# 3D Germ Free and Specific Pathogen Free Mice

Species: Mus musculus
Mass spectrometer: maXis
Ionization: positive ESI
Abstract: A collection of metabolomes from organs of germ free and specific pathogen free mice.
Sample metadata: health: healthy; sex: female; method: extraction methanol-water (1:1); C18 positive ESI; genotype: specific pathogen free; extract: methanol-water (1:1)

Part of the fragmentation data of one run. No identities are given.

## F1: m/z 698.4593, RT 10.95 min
Top (above 50% of base peak) at m/z 93.0652; 117.0887; 200.1199; 408.2691; 698.4591.
High (15-50%) at m/z 99.0812; 158.1263; 165.0777; 203.1295; 229.1457; 239.1741; 248.0630; 260.9339; 309.1307; 359.1834; 371.1028; 371.2100; 385.1726; 425.1982; 442.8267; 484.7612; 484.8837; 496.2694; 502.9564; 520.5037; 533.3287; 560.5319; 582.9082; 645.3827; 666.2948; 666.5770; 683.5559; 686.5139; 695.5226; 695.9578; 696.6135.

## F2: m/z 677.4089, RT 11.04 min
Top (above 50% of base peak) at m/z 677.4056.
High (15-50%) at m/z 117.0863; 151.0455; 169.1658; 313.1723; 316.2019; 335.2029; 349.1124; 553.3857; 631.3909; 675.4494.
Mid (4-15%) at m/z 143.1266; 245.1156; 291.2296; 315.1742; 343.1692; 347.1281; 348.3291; 371.1823; 389.2594; 409.2194; 411.2821; 443.2398; 485.0095; 485.1628; 549.3248; 573.3810; 605.3835; 607.4150; 611.3210; 612.2700; 615.4911; 652.9276; 663.3972; 675.3804; 675.5295.

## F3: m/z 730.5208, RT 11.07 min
Top (above 50% of base peak) at m/z 730.5177.
High (15-50%) at m/z 87.0442; 117.0925; 157.1184; 159.1422; 161.0865; 184.0736; 205.0917; 263.2583; 279.2694; 280.0953; 362.2751; 618.3989; 727.4658; 727.9647; 728.5056.
Mid (4-15%) at m/z 95.0834; 115.9617; 179.0637; 185.0717; 185.1447; 187.2034; 206.1492; 215.0598; 237.0747; 262.2510; 279.0915; 317.8330; 332.2862; 349.2714; 363.2755; 430.2737; 585.5050; 617.3707; 665.5069; 671.6287.

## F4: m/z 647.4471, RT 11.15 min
Top (above 50% of base peak) at m/z 647.4449.
High (15-50%) at m/z 175.0397; 193.0473; 211.0637; 229.0733; 322.1630; 535.3197; 645.5055.
Mid (4-15%) at m/z 87.0425; 114.0666; 137.0589; 147.0443; 151.0356; 232.2730; 238.1568; 245.1138; 286.1429; 286.1664; 304.1512; 306.2216; 318.1742; 318.2188; 363.1760; 364.2558; 365.2163; 390.2715; 393.8138; 434.2895; 435.2861; 490.3586; 518.3455; 587.4264; 588.4325; 588.5456; 600.5408; 623.9269.

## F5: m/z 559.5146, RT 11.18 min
Top (above 50% of base peak) at m/z 559.5135.
High (15-50%) at m/z 515.3729.
Mid (4-15%) at m/z 87.0456; 90.9784; 141.0479; 164.9821; 165.0842; 181.9422; 190.8953; 254.1532; 255.2254; 279.8684; 283.1469; 284.9594; 297.9426; 313.2593; 313.2945; 412.1998; 443.0117; 443.2461; 449.3015; 457.2772; 458.2590; 477.8495; 501.3625; 505.8994; 507.3312; 515.3142; 516.3120; 526.4337; 556.5909; 557.4670; 557.5480.

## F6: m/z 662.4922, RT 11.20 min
Top (above 50% of base peak) at m/z 662.4901.
Mid (4-15%) at m/z 145.0851; 149.1259; 153.0868; 184.1098; 205.9518; 233.0758; 234.1878; 264.2823; 283.2642; 283.3144; 304.1891; 308.9714; 309.1671; 359.0266; 366.2188; 380.7394; 394.1796; 404.7435; 420.0953; 436.2346; 438.2467; 439.2420; 448.3080; 487.3218; 495.2482; 519.5016; 550.3893; 573.3549; 590.5604; 593.5225; 613.5667; 619.4402; 621.4108; 659.4929; 660.4232.

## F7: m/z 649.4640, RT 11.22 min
Top (above 50% of base peak) at m/z 647.4470; 649.4612.
High (15-50%) at m/z 537.3348.
Mid (4-15%) at m/z 115.0751; 123.0783; 153.0529; 179.1038; 193.0444; 194.1286; 195.0658; 211.0659; 213.0711; 213.0990; 214.0817; 276.1507; 291.1174; 325.2003; 341.2053; 355.3423; 365.1931; 388.2791; 423.1952; 477.3087; 535.3293; 536.3362; 538.3393; 588.5342; 589.5371; 590.4608; 600.3607; 601.2475; 607.9634; 630.9385; 641.6490; 647.3711; 647.5361.

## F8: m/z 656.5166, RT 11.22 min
Top (above 50% of base peak) at m/z 588.5321.
High (15-50%) at m/z 142.9719; 589.5356; 590.5371.
Mid (4-15%) at m/z 139.0817; 213.0736; 271.2080; 282.9875; 299.3040; 306.2460; 310.2876; 341.2126; 346.7760; 352.2464; 394.2756; 408.0509; 471.2782; 477.2957; 477.3364; 478.3168; 486.2094; 513.3597; 523.3661; 541.0302; 588.6074; 589.5989; 591.4901; 591.5530; 613.5490; 624.2307; 652.9016; 653.4401; 653.5265; 654.4466; 654.4924; 655.0061.

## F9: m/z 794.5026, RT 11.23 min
Top (above 50% of base peak) at m/z 794.5011.
Mid (4-15%) at m/z 99.0829; 125.1311; 167.9862; 185.1314; 197.1285; 202.1249; 206.1380; 210.0320; 216.9298; 261.1739; 316.2087; 353.1685; 353.2358; 399.2328; 443.2520; 452.7777; 464.3046; 481.3169; 510.3330; 530.2465; 589.5482; 591.3693; 649.5335; 651.4371; 651.5314; 652.5422; 658.3069; 735.0281; 751.2032; 753.6297; 756.4974; 762.5109; 764.7978; 792.4085; 792.4879.

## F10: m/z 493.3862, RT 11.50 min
Top (above 50% of base peak) at m/z 381.2614; 493.3832.
High (15-50%) at m/z 269.1349; 382.2711.
Mid (4-15%) at m/z 102.0873; 177.1645; 223.1282; 245.2432; 253.8755; 264.2705; 266.8717; 268.8661; 269.2346; 270.1387; 271.8404; 274.8311; 294.2225; 307.8276; 308.8154; 308.9866; 309.8048; 319.2207; 326.8197; 336.8062; 371.2397; 378.0345; 381.1483; 381.3021; 390.1658; 403.1949; 447.2245; 463.2646; 490.4003; 490.5236; 491.3170.

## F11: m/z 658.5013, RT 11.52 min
Top (above 50% of base peak) at m/z 656.4880; 658.5027.
High (15-50%) at m/z 546.3787; 588.5347; 589.5314.
Mid (4-15%) at m/z 80.0489; 87.0463; 133.0672; 197.0803; 225.0734; 265.1232; 297.2139; 334.2322; 432.2394; 434.2521; 434.2922; 437.2116; 544.3619; 545.3646; 547.1778; 547.3814; 549.3424; 590.5396.
Low (below 4%) at m/z 113.1303; 137.0615; 179.0722; 226.0797; 258.1634; 337.1824; 372.2443; 389.2794; 444.3123; 511.8214; 544.4211; 547.9332; 601.4744.

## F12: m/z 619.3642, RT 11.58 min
Top (above 50% of base peak) at m/z 619.3665.
High (15-50%) at m/z 265.2695; 616.5837; 617.5778.
Mid (4-15%) at m/z 122.0658; 155.1898; 242.1985; 264.2666; 293.8368; 298.2764; 325.2614; 349.1377; 391.0530; 391.1788; 391.3636; 432.2139; 434.1833; 451.1798; 473.2735; 533.3310; 546.3925; 558.4841; 572.3522; 574.3672; 574.4037; 611.6050; 612.4410; 615.5738; 616.4323; 616.5037; 616.7234; 617.3196; 617.4202; 617.4854.

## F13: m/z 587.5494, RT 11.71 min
Top (above 50% of base peak) at m/z 587.5463.
High (15-50%) at m/z 262.2509; 577.4868.
Mid (4-15%) at m/z 117.9591; 140.8999; 152.1028; 201.1316; 216.9271; 283.2921; 286.0995; 335.0465; 402.3772; 418.2657; 426.2062; 480.2234; 515.5876; 518.9874; 523.9581; 528.4039; 539.5614; 543.3312; 544.2722; 545.3394; 557.9310; 566.4147; 570.0302; 570.7803; 573.2145; 585.4437; 585.5400.

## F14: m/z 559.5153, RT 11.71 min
Top (above 50% of base peak) at m/z 559.5117.
High (15-50%) at m/z 312.2976.
Mid (4-15%) at m/z 87.0426; 113.0732; 115.9619; 136.1228; 175.1278; 193.1578; 221.1074; 249.9633; 280.9283; 301.1230; 327.9132; 393.6920; 416.9617; 421.2999; 445.2846; 449.2923; 449.3248; 465.6639; 496.6758; 516.3260; 519.2592; 541.5904; 551.4142; 551.7316; 552.5630; 554.1389; 556.8375; 557.3677.

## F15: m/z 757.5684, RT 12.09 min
Top (above 50% of base peak) at m/z 757.5658.
High (15-50%) at m/z 145.0903; 163.9247; 184.0742; 619.4766; 645.4403.
Mid (4-15%) at m/z 115.0730; 117.0991; 133.0990; 146.9884; 167.0265; 175.1618; 184.0942; 214.9929; 235.1660; 240.0995; 299.0605; 302.0339; 313.7215; 328.2908; 331.2437; 388.2477; 417.2574; 476.2928; 515.3843; 520.3417; 613.4946; 614.4995; 668.4595; 691.5453; 693.3723; 697.4769; 707.8945; 742.0182; 755.5836; 755.6308.

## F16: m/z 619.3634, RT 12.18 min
Top (above 50% of base peak) at m/z 619.3651.
Mid (4-15%) at m/z 195.1047; 203.1238; 228.9404; 233.1737; 255.2328; 257.9489; 258.2523; 284.1624; 313.1937; 331.2221; 333.1786; 336.7184; 357.1771; 370.7379; 389.2434; 457.2726; 487.3234; 525.2689; 526.9833; 545.4642; 567.2850; 573.2140; 574.3596; 577.3143; 594.3896; 597.8599; 602.5052; 605.5886; 615.5301; 615.6090; 616.3984; 616.5801; 617.4100; 617.4649; 617.5390.

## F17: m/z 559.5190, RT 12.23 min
Top (above 50% of base peak) at m/z 559.5165.
Mid (4-15%) at m/z 155.9961; 157.1054; 167.1116; 225.1130; 238.1573; 244.9603; 282.2728; 314.1695; 345.2643; 395.6945; 406.4550; 447.1157; 457.3371; 457.3668; 498.7516; 515.3273; 516.3324; 517.3317; 536.3391; 541.6833; 550.8872; 553.7510; 555.5909; 557.3674; 557.4573; 557.4949.

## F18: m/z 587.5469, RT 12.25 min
Top (above 50% of base peak) at m/z 587.5449.
High (15-50%) at m/z 565.9061; 585.5105.
Mid (4-15%) at m/z 119.9532; 157.1246; 169.0773; 235.1685; 269.2891; 295.1838; 407.2150; 442.4476; 452.1676; 469.3412; 477.2292; 477.3247; 488.3845; 513.3853; 516.9451; 541.4958; 543.3477; 565.3770; 577.7664; 581.6617; 584.5328; 585.3549; 585.4432; 585.9948.

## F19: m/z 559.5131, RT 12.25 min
Top (above 50% of base peak) at m/z 559.5156.
High (15-50%) at m/z 516.3215.
Mid (4-15%) at m/z 87.0441; 172.0342; 246.1148; 281.3005; 283.2643; 303.2262; 310.3147; 311.2925; 323.2169; 341.2080; 430.3018; 435.8907; 457.2685; 459.2968; 469.2939; 492.0772; 501.3764; 513.3402; 513.3942; 515.3101; 516.2854; 516.3712; 521.2794; 552.0984; 555.4852; 556.4648; 557.1732; 557.3515; 557.4360; 557.4826.

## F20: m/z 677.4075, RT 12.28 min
Top (above 50% of base peak) at m/z 677.4073.
High (15-50%) at m/z 594.5054.
Mid (4-15%) at m/z 105.0691; 135.1201; 142.0843; 175.1459; 184.1184; 200.1204; 223.7931; 240.1980; 278.1824; 309.2692; 311.2650; 317.1707; 341.2116; 390.2673; 419.2859; 475.2867; 523.6705; 547.3503; 551.3195; 557.5215; 576.5211; 591.3736; 607.3798; 608.3992; 618.4921; 618.6108; 620.5604; 631.4025; 641.2205; 647.4522; 654.4105; 664.4000; 672.8452; 675.3638.

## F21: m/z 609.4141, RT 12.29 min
Top (above 50% of base peak) at m/z 609.4133.
Mid (4-15%) at m/z 87.0463; 88.0805; 93.0669; 208.1265; 283.2788; 299.3112; 311.3007; 322.2112; 334.8210; 335.2176; 341.3562; 369.2044; 369.2113; 373.3494; 423.2647; 442.1859; 449.2068; 465.1836; 565.5541; 566.3533; 588.3187; 588.4007; 589.4089; 593.4988; 604.0101; 606.3906; 606.7687; 607.3417; 607.3858; 607.5393.

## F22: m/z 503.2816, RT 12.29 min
Top (above 50% of base peak) at m/z 503.2861.
High (15-50%) at m/z 457.2744; 501.3382.
Mid (4-15%) at m/z 122.0727; 125.1001; 172.0922; 219.1403; 242.2794; 399.2333; 405.2333; 415.2870; 454.1879; 455.3282; 457.4473; 457.5536; 457.7747; 458.2770; 458.3320; 482.7140; 487.1878; 488.8170; 500.3329; 501.2048; 501.3848.

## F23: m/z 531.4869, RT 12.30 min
Top (above 50% of base peak) at m/z 531.4866.
Mid (4-15%) at m/z 225.9308; 263.2310; 271.7946; 291.2025; 296.1625; 297.1383; 298.1259; 305.1758; 308.7981; 316.7961; 361.7982; 389.2869; 398.8799; 415.8178; 424.6605; 485.3074; 487.4599; 500.2440; 507.8756; 528.3902; 528.4542; 529.3274; 529.4129.

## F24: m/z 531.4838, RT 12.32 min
Top (above 50% of base peak) at m/z 531.4852.
Mid (4-15%) at m/z 91.0528; 122.9593; 245.1404; 279.2912; 282.9608; 316.7959; 351.2809; 363.3006; 382.1656; 386.1280; 388.2950; 448.2044; 479.9138; 480.1752; 485.3815; 513.2248; 528.3807; 529.4413.
Low (below 4%) at m/z 524.1489.

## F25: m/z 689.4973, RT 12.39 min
Top (above 50% of base peak) at m/z 689.4929.
High (15-50%) at m/z 133.0874; 465.2444; 579.3928; 686.4388.
Mid (4-15%) at m/z 87.0405; 101.0933; 149.0630; 189.0901; 235.1383; 242.2787; 270.1349; 317.3262; 325.3544; 414.9699; 443.3015; 447.3078; 449.2857; 449.6566; 461.3189; 503.3062; 549.3654; 573.3605; 577.3808; 578.3785; 578.4935; 612.4013; 625.0892; 650.7994; 656.9397; 661.4514; 674.6609; 685.5317; 686.3699; 686.5105; 687.4221.

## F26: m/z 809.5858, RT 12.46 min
Top (above 50% of base peak) at m/z 184.0746.
High (15-50%) at m/z 53.9052; 184.1033; 624.4851; 673.5056; 746.4658; 771.4919; 805.5415; 806.5635; 807.5962.
Mid (4-15%) at m/z 68.9322; 117.9592; 118.0952; 146.9827; 161.0819; 164.0033; 185.0808; 189.0771; 203.1638; 229.1424; 258.1633; 263.1920; 293.1327; 393.3098; 435.3036; 505.2313; 556.3268; 621.4868; 622.4676; 651.5726; 652.5980; 747.5009; 782.5809; 796.8873; 799.6561; 804.9376.

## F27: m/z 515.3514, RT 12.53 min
Top (above 50% of base peak) at m/z 515.3579.
High (15-50%) at m/z 256.2650; 283.2605; 284.2684; 411.2796; 512.5022; 513.4125.
Mid (4-15%) at m/z 204.0028; 228.2339; 229.2407; 250.1514; 257.2499; 257.2818; 274.2805; 287.1624; 289.0962; 293.0604; 311.2951; 321.3119; 330.2384; 337.8168; 355.8142; 369.2615; 373.2564; 379.7750; 381.7921; 408.7856; 427.2565; 469.3187; 470.3245; 471.3122; 473.2605; 475.0049; 513.4987.

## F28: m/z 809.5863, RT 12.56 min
Top (above 50% of base peak) at m/z 184.0718.
Mid (4-15%) at m/z 70.0023; 98.0821; 115.0793; 144.1031; 146.9827; 157.1240; 161.1269; 164.0098; 185.0725; 186.0818; 203.1236; 341.1903; 359.2158; 365.0413; 475.2996; 478.3207; 527.3478; 601.5507; 602.6027; 622.4848; 622.7063; 623.4938; 646.8150; 651.5424; 673.5157; 739.0804; 746.4918; 771.4913; 783.5523; 805.5568; 805.6252; 806.5588; 806.5903; 807.0461; 809.5756.

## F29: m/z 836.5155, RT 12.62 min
Top (above 50% of base peak) at m/z 836.5159.
High (15-50%) at m/z 99.0787; 107.0856; 118.0970; 200.1202; 207.9964; 229.1356; 233.1724; 257.1541; 292.2373; 494.7978; 609.9147; 699.5325.
Mid (4-15%) at m/z 145.1261; 306.2072; 341.1974; 444.2605; 487.2129; 495.2932; 508.2730; 520.2639; 530.2776; 557.0190; 568.3925; 631.3970; 645.4805; 652.6060; 701.4663; 738.8043; 789.4722; 793.4596; 795.0226; 797.4850; 814.9482; 833.5299; 834.5632.

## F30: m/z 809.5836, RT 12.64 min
Top (above 50% of base peak) at m/z 184.0730.
High (15-50%) at m/z 805.5500; 806.5547.
Mid (4-15%) at m/z 115.0771; 120.9635; 156.0899; 181.1658; 185.0803; 186.0723; 200.1287; 203.1224; 226.9502; 233.1794; 235.1505; 262.1671; 314.2988; 391.2769; 437.1870; 441.2390; 487.3138; 509.2595; 600.4988; 601.5314; 621.4945; 622.4913; 623.5026; 624.5024; 651.5492; 673.5092; 701.5611; 743.5721; 746.4745; 747.4876; 789.5113; 807.5686; 809.5906.

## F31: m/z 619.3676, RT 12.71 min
Top (above 50% of base peak) at m/z 619.3687.
Mid (4-15%) at m/z 115.0794; 115.9660; 283.1613; 299.2627; 305.1024; 326.2051; 329.1486; 367.2286; 367.3314; 407.1638; 421.1973; 517.3215; 533.3206; 560.5203; 561.4954; 562.3384; 568.3173; 571.4921; 573.3422; 574.3422; 575.9391; 575.9916; 576.3829; 615.5643; 616.5725; 616.6067; 617.3312; 617.3799; 617.4083; 617.4698; 617.5516.

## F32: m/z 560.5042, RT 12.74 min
Top (above 50% of base peak) at m/z 560.5095.
High (15-50%) at m/z 262.2509; 515.3209.
Mid (4-15%) at m/z 52.9318; 121.0624; 140.0472; 164.8300; 272.2639; 275.1744; 280.2654; 281.2520; 296.3477; 310.3129; 317.1364; 330.9661; 340.9966; 383.1736; 391.1841; 412.4527; 457.2723; 459.2694; 483.3526; 509.4186; 516.3220; 517.9969; 520.5654; 530.8339; 531.3882; 537.3251; 554.9777; 557.3954; 557.4467; 557.4906; 558.4016; 558.5189; 558.5706.

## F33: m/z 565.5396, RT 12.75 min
Top (above 50% of base peak) at m/z 262.2549.
High (15-50%) at m/z 250.2533; 263.2554; 310.3070.
Mid (4-15%) at m/z 82.0641; 93.0709; 97.1064; 102.0433; 115.9664; 119.0824; 173.0864; 209.1174; 209.1979; 252.2642; 262.3066; 264.2645; 264.9921; 265.2708; 271.2186; 280.2633; 281.2691; 283.2576; 284.1598; 284.2965; 302.3043; 309.3149; 310.3374; 327.3307; 328.3278; 375.2921; 529.5020; 538.0488; 543.3320; 546.5618; 562.3278; 562.5334.

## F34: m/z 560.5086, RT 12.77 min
Top (above 50% of base peak) at m/z 262.2542.
High (15-50%) at m/z 250.2550; 280.2650; 560.5081.
Mid (4-15%) at m/z 107.0844; 109.1035; 165.1624; 181.1645; 191.1774; 209.1899; 247.1502; 262.2866; 264.2661; 265.2777; 268.1964; 275.8748; 326.0312; 342.0412; 379.2029; 411.2639; 431.2998; 467.1944; 473.2810; 493.1535; 504.2647; 514.3043; 514.9176; 515.3181; 515.3868; 516.3113; 517.3518; 542.3055; 558.4432; 558.8214.

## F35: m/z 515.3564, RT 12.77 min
Top (above 50% of base peak) at m/z 515.3543.
High (15-50%) at m/z 256.2680; 257.2686; 283.2610; 284.2713; 399.2311; 512.5049; 513.5192.
Mid (4-15%) at m/z 123.0878; 125.0985; 151.0804; 211.9128; 228.2294; 229.2426; 255.2247; 256.3024; 284.2177; 286.2757; 311.2951; 320.1891; 371.2377; 400.2128; 412.2748; 426.7971; 436.9949; 461.3607; 469.3192; 470.3190; 474.2719; 477.2854; 478.5195; 512.9078; 513.4031; 513.4324.

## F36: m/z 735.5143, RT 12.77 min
Top (above 50% of base peak) at m/z 184.0764; 667.5295; 668.5366.
High (15-50%) at m/z 115.0758; 134.1062; 178.1086; 200.1245; 242.2867; 265.1741; 273.1872; 349.2366; 353.2191; 391.2640; 409.2708; 475.2959; 477.3375; 478.3239; 481.3109; 522.4146; 558.5254; 573.4837; 623.3604; 627.8302; 663.4870; 665.1834; 666.1835; 688.6057; 698.4422; 719.4703; 720.4997; 731.6086; 732.5688; 733.4971; 733.5510; 733.9709; 734.0087.

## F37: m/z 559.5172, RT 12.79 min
Top (above 50% of base peak) at m/z 559.5190.
High (15-50%) at m/z 557.4189; 557.4817.
Mid (4-15%) at m/z 158.9900; 191.0259; 199.1271; 227.0922; 242.2832; 250.2518; 262.2564; 269.0430; 280.2664; 329.3772; 347.1847; 351.9120; 372.7437; 380.7498; 383.7774; 404.1987; 442.1202; 442.9482; 446.2637; 475.8611; 515.3091; 516.3340; 516.3837; 519.4780; 530.0425; 546.5438; 557.3645; 557.5898.

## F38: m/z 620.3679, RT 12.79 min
Top (above 50% of base peak) at m/z 620.3694.
High (15-50%) at m/z 87.0447; 122.0708; 161.1352; 195.1471; 222.1319; 225.1194; 227.1072; 268.1536; 268.2610; 355.9734; 473.2758; 488.3174; 494.7076; 509.9353; 512.9653; 515.3137; 527.3594; 548.4741; 573.3603; 574.4255; 589.3236; 617.2498; 617.3881; 617.4373; 617.4914; 617.5734; 617.9196; 617.9562; 618.0649; 618.3665; 618.4011; 618.4500; 618.5049.
Mid (4-15%) at m/z 457.2700; 616.5734.

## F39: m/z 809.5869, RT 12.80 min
Top (above 50% of base peak) at m/z 184.0747.
High (15-50%) at m/z 185.0753; 264.2692; 746.4757; 771.5007.
Mid (4-15%) at m/z 114.0989; 117.0888; 146.9787; 175.1362; 200.1185; 201.1660; 203.1557; 229.1368; 317.2465; 431.2453; 511.2918; 523.8366; 545.2480; 546.7437; 612.6193; 621.4747; 622.4792; 630.6513; 630.7312; 631.6357; 651.5351; 664.8438; 673.5163; 675.4392; 687.6397; 691.5496; 698.8349; 773.0303; 806.5399; 807.5408; 809.5914.

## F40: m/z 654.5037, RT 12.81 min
Top (above 50% of base peak) at m/z 586.5172; 587.5242.
High (15-50%) at m/z 115.0714; 651.5502.
Mid (4-15%) at m/z 205.9163; 209.1177; 242.2802; 254.2915; 283.3198; 329.1861; 354.2242; 433.1588; 477.4015; 500.3789; 526.3102; 569.5148; 586.6036; 588.0475; 588.5204; 589.5555; 590.7531; 611.3870; 614.4628; 616.7661; 620.8506; 652.4320.
